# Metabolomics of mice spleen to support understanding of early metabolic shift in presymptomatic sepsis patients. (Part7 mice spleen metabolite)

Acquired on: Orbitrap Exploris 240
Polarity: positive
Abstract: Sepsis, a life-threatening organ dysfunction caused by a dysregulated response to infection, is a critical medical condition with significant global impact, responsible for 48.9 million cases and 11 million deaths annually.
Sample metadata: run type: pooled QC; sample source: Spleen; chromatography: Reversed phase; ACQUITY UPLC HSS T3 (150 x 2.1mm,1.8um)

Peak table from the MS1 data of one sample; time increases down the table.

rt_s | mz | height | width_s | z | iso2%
288 | 253.068 | 7.7e5 | 3 | - | -
288 | 473.272 | 5.5e5 | 3 | 3 | -
288 | 475.241 | 4.8e5 | 3 | - | -
288 | 166.072 | 2.9e5 | 3 | - | -
288 | 488.265 | 2.5e6 | 3 | 2 | -
288 | 363.212 | 9.4e5 | 3 | 3 | -
288 | 127.050 | 4.6e5 | 3 | - | -
288 | 339.059 | 4.5e5 | 3 | - | -
288 | 319.866 | 4.3e5 | 3 | 3 | -
288 | 323.064 | 3.8e5 | 3 | - | -
288 | 359.240 | 3.3e5 | 2 | - | -
288 | 225.087 | 3.3e5 | 3 | - | -
288 | 342.177 | 2.9e5 | 2 | - | -
289 | 242.114 | 2.8e6 | 3 | - | -
289 | 290.135 | 1.7e6 | 3 | 1 | -
289 | 485.327 | 6.9e5 | 3 | 2 | -
289 | 264.095 | 6.2e5 | 3 | - | -
289 | 407.207 | 5.9e5 | 3 | - | -
289 | 229.155 | 4.1e5 | 3 | - | -
289 | 359.723 | 4.0e5 | 2 | - | -
289 | 344.721 | 3.4e5 | 3 | - | -
289 | 363.698 | 2.7e5 | 3 | - | -
289 | 272.124 | 2.7e5 | 2 | - | -
290 | 288.203 | 1.6e6 | 3 | 1 | -
290 | 417.222 | 1.2e6 | 3 | 2 | -
290 | 315.195 | 3.6e5 | 3 | 3 | -
290 | 655.586 | 3.1e5 | 3 | - | -
290 | 662.662 | 3.0e5 | 3 | 2 | -
290 | 246.145 | 3.0e5 | 3 | - | -
290 | 281.640 | 3.0e5 | 3 | 2 | -
290 | 331.234 | 2.6e5 | 3 | - | -
290 | 592.655 | 2.7e6 | 3 | 3 | -
290 | 258.145 | 6.4e5 | 3 | - | -
290 | 610.628 | 2.7e5 | 3 | - | -
291 | 384.188 | 1.5e6 | 3 | 1 | -
291 | 279.101 | 5.6e5 | 4 | - | -
291 | 400.231 | 3.3e5 | 3 | - | -
292 | 311.124 | 1.3e6 | 3 | - | -
292 | 301.205 | 1.2e6 | 3 | 2 | -
292 | 318.177 | 1.1e6 | 3 | - | -
292 | 416.262 | 9.2e5 | 3 | - | -
292 | 359.265 | 8.4e5 | 3 | - | -
292 | 261.090 | 5.9e5 | 4 | - | -
292 | 315.646 | 4.7e5 | 3 | 2 | -
292 | 630.285 | 3.7e5 | 3 | - | -
292 | 237.163 | 3.6e5 | 3 | - | -
292 | 656.652 | 3.1e5 | 3 | - | -
292 | 255.095 | 3.0e5 | 5 | - | -
292 | 183.076 | 2.8e5 | 3 | - | -
292 | 445.733 | 1.5e6 | 3 | 2 | -
292 | 222.656 | 8.9e5 | 3 | - | -
292 | 477.249 | 8.9e5 | 2 | - | -
292 | 517.160 | 8.5e5 | 3 | - | -
292 | 252.159 | 7.5e5 | 7 | 1 | -
292 | 104.071 | 5.0e5 | 3 | - | -
292 | 260.160 | 4.7e5 | 3 | - | -
292 | 317.159 | 4.5e5 | 3 | 2 | -
292 | 275.125 | 4.2e5 | 2 | - | -
292 | 74.060 | 3.6e5 | 25 | - | -
292 | 288.156 | 3.1e5 | 3 | - | -
292 | 738.731 | 2.8e5 | 3 | - | -
293 | 306.166 | 2.0e6 | 3 | - | -
293 | 345.213 | 1.0e6 | 3 | - | -
293 | 732.379 | 8.1e5 | 3 | 1 | -
293 | 604.896 | 7.4e5 | 3 | 2 | -
293 | 375.235 | 7.2e5 | 3 | - | -
293 | 403.599 | 6.0e5 | 3 | 3 | -
293 | 187.108 | 4.4e5 | 3 | - | -
294 | 424.207 | 1.1e6 | 3 | 2 | -
294 | 603.262 | 8.6e5 | 3 | 1 | -
294 | 335.188 | 6.0e5 | 3 | - | -
294 | 431.261 | 6.0e5 | 3 | - | -
294 | 317.182 | 3.3e5 | 3 | - | -
294 | 400.255 | 3.2e5 | 3 | - | -
294 | 384.711 | 1.6e6 | 3 | 1 | -
294 | 495.273 | 8.2e5 | 3 | 2 | -
294 | 336.729 | 7.8e5 | 3 | - | -
294 | 331.198 | 5.5e5 | 3 | - | -
294 | 304.187 | 3.9e5 | 3 | - | -
294 | 345.225 | 3.1e5 | 6 | - | -
295 | 359.240 | 2.3e6 | 3 | - | -
295 | 244.129 | 1.2e6 | 5 | 1 | -
295 | 349.185 | 1.1e6 | 3 | - | -
295 | 401.731 | 9.2e5 | 3 | 2 | -
295 | 401.982 | 7.4e5 | 2 | - | -
295 | 415.197 | 7.1e5 | 2 | - | -
295 | 639.357 | 6.5e5 | 3 | - | -
295 | 237.090 | 4.4e5 | 3 | - | -
296 | 259.161 | 2.5e6 | 3 | 3 | -
296 | 317.218 | 2.0e6 | 3 | 1 | -
296 | 113.035 | 8.6e5 | 3 | - | -
296 | 802.455 | 8.3e5 | 3 | 2 | -
296 | 251.064 | 7.0e5 | 2 | - | -
296 | 404.175 | 5.6e5 | 3 | - | -
296 | 476.278 | 5.1e5 | 5 | 2 | -
296 | 733.442 | 4.6e5 | 3 | - | -
296 | 767.463 | 4.0e5 | 3 | - | -
296 | 272.682 | 4.0e5 | 3 | - | -
296 | 153.066 | 1.2e6 | 3 | - | -
296 | 234.650 | 9.7e5 | 3 | - | -
296 | 613.971 | 9.1e5 | 3 | - | -
296 | 545.297 | 7.8e5 | 3 | 3 | -
296 | 468.293 | 7.5e5 | 3 | - | -
296 | 614.172 | 5.0e5 | 4 | - | -
296 | 613.770 | 4.5e5 | 3 | - | -
296 | 767.213 | 4.1e5 | 3 | - | -
296 | 154.050 | 3.8e5 | 3 | - | -
296 | 614.371 | 2.9e5 | 5 | - | -
296 | 628.951 | 2.8e5 | 3 | - | -
297 | 359.265 | 2.5e6 | 3 | 1 | -
297 | 260.635 | 1.8e6 | 3 | 2 | -
297 | 206.139 | 1.8e6 | 3 | 2 | -
297 | 197.626 | 1.2e6 | 3 | - | -
297 | 604.318 | 1.2e6 | 3 | 1 | -
297 | 356.745 | 1.0e6 | 3 | 2 | -
297 | 318.631 | 1.0e6 | 3 | 2 | -
297 | 283.158 | 9.2e5 | 3 | 1 | -
297 | 432.220 | 8.6e5 | 2 | - | -
297 | 520.263 | 8.4e5 | 2 | - | -
297 | 640.414 | 6.9e5 | 3 | 2 | -
297 | 406.698 | 5.5e5 | 3 | - | -
297 | 427.278 | 5.5e5 | 3 | 3 | -
297 | 129.102 | 4.4e5 | 3 | - | -
297 | 302.663 | 4.4e5 | 3 | - | -
297 | 318.127 | 3.8e5 | 3 | - | -
297 | 398.203 | 3.1e5 | 5 | - | -
297 | 621.574 | 2.8e5 | 3 | - | -
297 | 319.631 | 2.6e5 | 3 | - | -
298 | 471.220 | 2.6e6 | 3 | 1 | -
298 | 422.240 | 1.9e6 | 3 | 1 | -
298 | 621.173 | 4.0e5 | 3 | - | -
298 | 621.373 | 3.8e5 | 4 | - | -
298 | 776.215 | 3.1e5 | 3 | - | -
298 | 176.092 | 1.8e6 | 3 | - | -
298 | 483.265 | 9.4e5 | 2 | - | -
298 | 274.140 | 7.2e5 | 4 | - | -
298 | 231.134 | 5.8e5 | 3 | - | -
298 | 144.066 | 5.3e5 | 3 | - | -
298 | 112.051 | 3.1e5 | 3 | - | -
298 | 116.071 | 2.9e5 | 4 | - | -
299 | 384.704 | 2.3e6 | 3 | 2 | -
299 | 725.946 | 2.0e6 | 3 | 2 | -
299 | 480.293 | 1.9e6 | 3 | - | -
299 | 482.236 | 1.4e6 | 3 | - | -
299 | 607.319 | 7.7e5 | 3 | - | -
299 | 232.137 | 6.3e5 | 3 | - | -
299 | 359.240 | 5.9e5 | 3 | - | -
299 | 368.229 | 5.8e5 | 4 | - | -
299 | 427.233 | 5.8e5 | 3 | - | -
299 | 426.984 | 4.9e5 | 3 | - | -
299 | 607.987 | 4.5e5 | 3 | - | -
299 | 418.209 | 2.8e5 | 3 | - | -
299 | 290.171 | 2.7e5 | 8 | - | -
299 | 374.240 | 2.6e5 | 3 | - | -
300 | 260.160 | 1.2e6 | 3 | - | -
300 | 136.076 | 1.0e6 | 3 | - | -
300 | 852.960 | 8.8e5 | 3 | 2 | -
300 | 222.112 | 8.3e5 | 13 | - | -
300 | 248.653 | 6.6e5 | 3 | - | -
300 | 225.121 | 6.4e5 | 3 | - | -
300 | 291.119 | 1.0e6 | 3 | - | -
300 | 126.066 | 9.8e5 | 3 | - | -
300 | 397.220 | 9.5e5 | 3 | - | -
300 | 273.108 | 7.1e5 | 3 | - | -
300 | 320.182 | 4.9e5 | 3 | - | -
300 | 315.166 | 4.3e5 | 5 | - | -
300 | 733.268 | 3.8e5 | 4 | - | -
300 | 733.101 | 3.7e5 | 3 | 2 | -
300 | 338.182 | 3.6e5 | 3 | - | -
300 | 879.920 | 2.8e5 | 3 | - | -
301 | 263.124 | 2.0e6 | 3 | - | -
301 | 157.097 | 1.8e6 | 3 | - | -
301 | 448.277 | 1.3e6 | 3 | - | -
301 | 635.380 | 1.1e6 | 3 | 1 | -
301 | 635.581 | 8.4e5 | 4 | - | -
301 | 793.973 | 7.9e5 | 4 | 2 | -
301 | 635.180 | 7.4e5 | 3 | - | -
301 | 147.076 | 5.8e5 | 3 | - | -
301 | 793.723 | 5.6e5 | 3 | 2 | -
301 | 70.065 | 5.3e5 | 3 | - | -
301 | 389.251 | 5.0e5 | 3 | - | -
301 | 635.781 | 4.9e5 | 4 | - | -
301 | 402.246 | 4.4e5 | 3 | - | -
301 | 635.982 | 3.9e5 | 3 | - | -
301 | 72.081 | 3.6e5 | 3 | - | -
301 | 628.662 | 3.6e5 | 9 | - | -
301 | 628.516 | 3.1e5 | 3 | - | -
302 | 247.111 | 2.7e6 | 3 | 1 | -
302 | 326.182 | 1.7e6 | 3 | 1 | -
302 | 441.209 | 1.1e6 | 3 | - | -
302 | 340.198 | 5.9e5 | 3 | - | -
302 | 387.272 | 2.2e6 | 3 | - | -
302 | 514.226 | 1.5e6 | 3 | - | -
302 | 436.272 | 8.9e5 | 3 | 2 | -
302 | 359.265 | 7.5e5 | 3 | - | -
302 | 383.204 | 3.7e5 | 2 | - | -
302 | 317.218 | 3.4e5 | 3 | - | -
303 | 529.225 | 1.6e6 | 2 | - | -
303 | 370.209 | 1.1e6 | 3 | - | -
303 | 659.378 | 8.3e5 | 3 | 2 | -
303 | 359.240 | 7.6e5 | 3 | - | -
303 | 187.108 | 6.9e5 | 3 | - | -
303 | 347.229 | 5.7e5 | 3 | - | -
303 | 471.220 | 4.1e5 | 3 | - | -
303 | 596.765 | 4.0e5 | 3 | - | -
303 | 745.454 | 3.1e5 | 3 | 2 | -
303 | 398.203 | 2.9e5 | 3 | - | -
303 | 745.704 | 2.7e5 | 3 | - | -
303 | 440.254 | 2.6e5 | 3 | - | -
304 | 262.165 | 2.2e6 | 3 | 1 | -
304 | 307.044 | 1.1e6 | 4 | 1 | -
304 | 540.848 | 1.0e6 | 3 | 2 | -
304 | 310.176 | 9.2e5 | 8 | 1 | -
304 | 460.288 | 5.4e5 | 3 | - | -
304 | 575.125 | 5.1e5 | 3 | - | -
304 | 138.043 | 4.5e5 | 3 | - | -
304 | 596.565 | 4.5e5 | 3 | - | -
304 | 369.013 | 3.8e5 | 3 | - | -
304 | 388.256 | 3.6e5 | 3 | - | -
304 | 153.066 | 3.4e5 | 3 | - | -
304 | 217.118 | 1.5e6 | 3 | - | -
304 | 412.248 | 1.2e6 | 3 | 2 | -
304 | 258.145 | 1.1e6 | 4 | 1 | -
304 | 587.351 | 9.9e5 | 3 | 2 | -
304 | 492.334 | 4.6e5 | 2 | 2 | -
304 | 478.269 | 4.3e5 | 3 | - | -
304 | 359.193 | 4.2e5 | 3 | - | -
304 | 416.287 | 3.9e5 | 3 | - | -
305 | 201.123 | 2.8e6 | 3 | 1 | -
305 | 427.266 | 2.7e6 | 3 | 2 | -
305 | 274.176 | 1.6e6 | 5 | 1 | -
305 | 345.225 | 1.5e6 | 3 | - | -
305 | 417.246 | 9.2e5 | 5 | 1 | -
305 | 272.694 | 6.6e5 | 3 | - | -
305 | 544.382 | 5.0e5 | 2 | - | -
305 | 391.903 | 4.3e5 | 3 | 3 | -
305 | 501.267 | 2.9e5 | 3 | - | -
305 | 754.457 | 2.7e5 | 3 | 2 | -
306 | 402.271 | 1.7e6 | 3 | 1 | -
306 | 314.091 | 1.7e6 | 3 | 2 | -
306 | 630.998 | 1.5e6 | 3 | 3 | -
306 | 437.772 | 1.1e6 | 3 | 2 | -
306 | 223.118 | 8.8e5 | 15 | 1 | -
306 | 391.719 | 7.5e5 | 3 | 2 | -
306 | 627.175 | 7.0e5 | 3 | - | -
306 | 307.122 | 5.1e5 | 3 | - | -
306 | 333.156 | 5.1e5 | 3 | 1 | -
306 | 199.144 | 4.2e5 | 4 | - | -
306 | 292.184 | 3.3e5 | 3 | - | -
306 | 421.722 | 2.6e5 | 3 | - | -
306 | 269.113 | 1.4e6 | 3 | - | -
306 | 359.265 | 1.3e6 | 3 | - | -
306 | 303.166 | 8.4e5 | 3 | - | -
306 | 245.100 | 4.3e5 | 11 | - | -
306 | 446.236 | 4.0e5 | 3 | - | -
306 | 239.648 | 3.3e5 | 3 | - | -
307 | 306.081 | 2.2e6 | 3 | - | -
307 | 488.235 | 1.3e6 | 3 | 1 | -
307 | 326.182 | 1.1e6 | 3 | - | -
307 | 418.231 | 5.9e5 | 3 | - | -
307 | 276.138 | 4.8e5 | 2 | - | -
307 | 435.740 | 4.5e5 | 3 | - | -
307 | 494.297 | 3.7e5 | 2 | - | -
307 | 399.923 | 2.8e5 | 3 | 3 | -
308 | 332.182 | 2.0e6 | 3 | - | -
308 | 361.245 | 1.4e6 | 3 | - | -
308 | 596.268 | 7.3e5 | 3 | - | -
308 | 271.075 | 4.8e5 | 5 | - | -
308 | 331.198 | 3.9e5 | 3 | - | -
308 | 484.954 | 2.1e6 | 3 | 3 | -
308 | 225.121 | 1.2e6 | 3 | - | -
308 | 405.271 | 7.7e5 | 3 | - | -
308 | 726.927 | 7.0e5 | 3 | 2 | -
308 | 618.175 | 6.7e5 | 4 | - | -
308 | 772.215 | 6.4e5 | 3 | 2 | -
308 | 207.080 | 6.4e5 | 3 | - | -
308 | 546.806 | 6.0e5 | 3 | 2 | -
308 | 771.965 | 5.2e5 | 3 | 2 | -
308 | 617.974 | 5.2e5 | 4 | - | -
308 | 617.774 | 4.4e5 | 4 | - | -
308 | 556.236 | 4.1e5 | 3 | - | -
308 | 401.215 | 4.1e5 | 3 | - | -
308 | 618.375 | 4.0e5 | 3 | - | -
308 | 430.229 | 3.4e5 | 3 | - | -
308 | 364.873 | 3.3e5 | 3 | 3 | -
308 | 442.278 | 3.0e5 | 4 | - | -
309 | 387.272 | 2.5e6 | 3 | 1 | -
309 | 151.096 | 2.4e6 | 3 | 1 | -
309 | 488.972 | 1.5e6 | 3 | 3 | -
309 | 444.779 | 1.1e6 | 3 | 2 | -
309 | 268.127 | 9.8e5 | 3 | - | -
309 | 89.060 | 9.0e5 | 3 | - | -
309 | 239.103 | 7.5e5 | 3 | - | -
309 | 732.954 | 6.6e5 | 3 | 2 | -
309 | 507.979 | 6.5e5 | 3 | 3 | -
309 | 147.076 | 6.5e5 | 3 | - | -
309 | 229.118 | 6.2e5 | 3 | - | -
309 | 342.166 | 5.0e5 | 3 | - | -
309 | 528.800 | 3.8e5 | 3 | 2 | -
309 | 286.176 | 3.6e5 | 5 | - | -
309 | 340.719 | 3.5e5 | 3 | - | -
309 | 321.700 | 2.7e5 | 3 | - | -
310 | 241.118 | 1.4e6 | 3 | - | -
310 | 258.145 | 1.2e6 | 3 | - | -
310 | 296.124 | 1.1e6 | 3 | 1 | -
310 | 240.134 | 1.0e6 | 3 | - | -
310 | 258.174 | 4.6e5 | 3 | - | -
310 | 368.229 | 4.4e5 | 3 | - | -
310 | 261.144 | 4.2e5 | 3 | - | -
310 | 259.129 | 9.4e5 | 3 | - | -
310 | 498.231 | 5.1e5 | 2 | - | -
310 | 245.113 | 5.0e5 | 3 | - | -
310 | 381.213 | 4.2e5 | 3 | - | -
310 | 455.225 | 4.0e5 | 3 | - | -
310 | 451.925 | 3.1e5 | 3 | 3 | -
311 | 467.225 | 1.8e6 | 3 | 1 | -
311 | 187.108 | 1.7e6 | 3 | - | -
311 | 551.304 | 1.3e6 | 3 | - | -
311 | 90.055 | 1.2e6 | 2 | - | -
311 | 666.386 | 1.1e6 | 3 | 2 | -
311 | 114.055 | 6.6e5 | 3 | - | -
311 | 444.593 | 5.4e5 | 3 | 3 | -
311 | 203.103 | 5.4e5 | 3 | - | -
311 | 159.028 | 4.0e5 | 5 | - | -
311 | 619.353 | 3.8e5 | 3 | 2 | -
312 | 550.223 | 2.2e6 | 3 | - | -
312 | 253.118 | 1.7e6 | 3 | 1 | -
312 | 291.049 | 9.9e5 | 4 | 1 | 7
312 | 177.087 | 5.9e5 | 3 | - | -
312 | 369.141 | 5.5e5 | 3 | - | -
312 | 543.135 | 5.5e5 | 3 | - | -
312 | 567.101 | 4.8e5 | 3 | 1 | 46
312 | 138.043 | 4.7e5 | 4 | - | -
312 | 314.111 | 4.4e5 | 3 | - | -
312 | 243.183 | 3.6e5 | 2 | - | -
312 | 604.349 | 3.1e5 | 3 | - | -
312 | 573.648 | 1.2e6 | 3 | 3 | -
312 | 359.204 | 4.4e5 | 3 | - | -
312 | 99.044 | 3.3e5 | 3 | - | -
312 | 537.278 | 3.0e5 | 3 | - | -
312 | 334.690 | 2.9e5 | 3 | - | -
312 | 430.738 | 2.9e5 | 3 | - | -
313 | 302.195 | 7.7e5 | 3 | - | -
313 | 262.645 | 7.0e5 | 3 | - | -
313 | 359.240 | 5.2e5 | 3 | - | -
313 | 603.383 | 4.2e5 | 3 | - | -
314 | 310.140 | 1.9e6 | 2 | - | -
314 | 527.980 | 1.1e6 | 3 | 3 | -
314 | 208.133 | 1.0e6 | 5 | 1 | -
314 | 362.086 | 6.7e5 | 3 | - | -
314 | 555.252 | 5.0e5 | 3 | - | -
314 | 524.283 | 4.7e5 | 3 | - | -
314 | 244.191 | 3.1e5 | 3 | - | -
314 | 331.234 | 2.4e6 | 3 | 1 | -
314 | 211.105 | 1.6e6 | 3 | - | -
314 | 441.209 | 1.0e6 | 3 | - | -
314 | 478.251 | 4.9e5 | 4 | - | -
314 | 290.135 | 3.9e5 | 3 | - | -
314 | 389.251 | 3.9e5 | 3 | - | -
314 | 289.048 | 3.7e5 | 3 | - | -
314 | 272.124 | 3.5e5 | 3 | - | -
314 | 431.214 | 2.9e5 | 3 | - | -
315 | 456.220 | 1.0e6 | 2 | - | -
315 | 365.218 | 9.6e5 | 3 | - | -
315 | 375.260 | 7.1e5 | 3 | - | -
315 | 354.214 | 5.7e5 | 3 | - | -
315 | 372.671 | 5.2e5 | 3 | - | -
315 | 429.188 | 5.0e5 | 3 | 1 | -
315 | 357.250 | 5.0e5 | 5 | 1 | -
315 | 385.238 | 4.6e5 | 3 | 2 | -
315 | 431.159 | 4.1e5 | 3 | - | -
315 | 513.964 | 3.6e5 | 3 | 3 | -
315 | 190.121 | 3.4e5 | 3 | - | -
316 | 290.086 | 2.5e6 | 4 | 1 | -
316 | 535.201 | 2.5e6 | 3 | 1 | -
316 | 177.102 | 2.1e6 | 3 | 1 | -
316 | 324.192 | 1.5e6 | 3 | - | -
316 | 302.182 | 1.4e6 | 3 | - | -
316 | 557.183 | 1.4e6 | 3 | - | -
316 | 669.295 | 9.3e5 | 3 | 1 | -
316 | 153.054 | 6.8e5 | 3 | - | -
316 | 629.326 | 6.2e5 | 3 | - | -
316 | 153.041 | 5.9e5 | 3 | - | -
316 | 451.229 | 5.4e5 | 3 | - | -
316 | 368.029 | 3.7e5 | 3 | - | -
316 | 135.030 | 3.5e5 | 3 | - | -
316 | 317.182 | 3.4e5 | 3 | - | -
316 | 239.648 | 3.4e5 | 3 | - | -
316 | 335.151 | 2.3e6 | 3 | 2 | -
316 | 120.066 | 1.9e6 | 3 | - | -
316 | 283.129 | 1.6e6 | 3 | 1 | -
316 | 260.160 | 1.6e6 | 3 | - | -
316 | 486.230 | 1.4e6 | 3 | - | -
316 | 201.123 | 8.1e5 | 3 | - | -
316 | 447.270 | 7.7e5 | 3 | 2 | -
316 | 345.213 | 6.7e5 | 3 | - | -
316 | 306.060 | 5.4e5 | 3 | - | -
316 | 395.229 | 5.0e5 | 2 | - | -
316 | 215.660 | 4.4e5 | 3 | - | -
316 | 171.113 | 4.2e5 | 3 | - | -
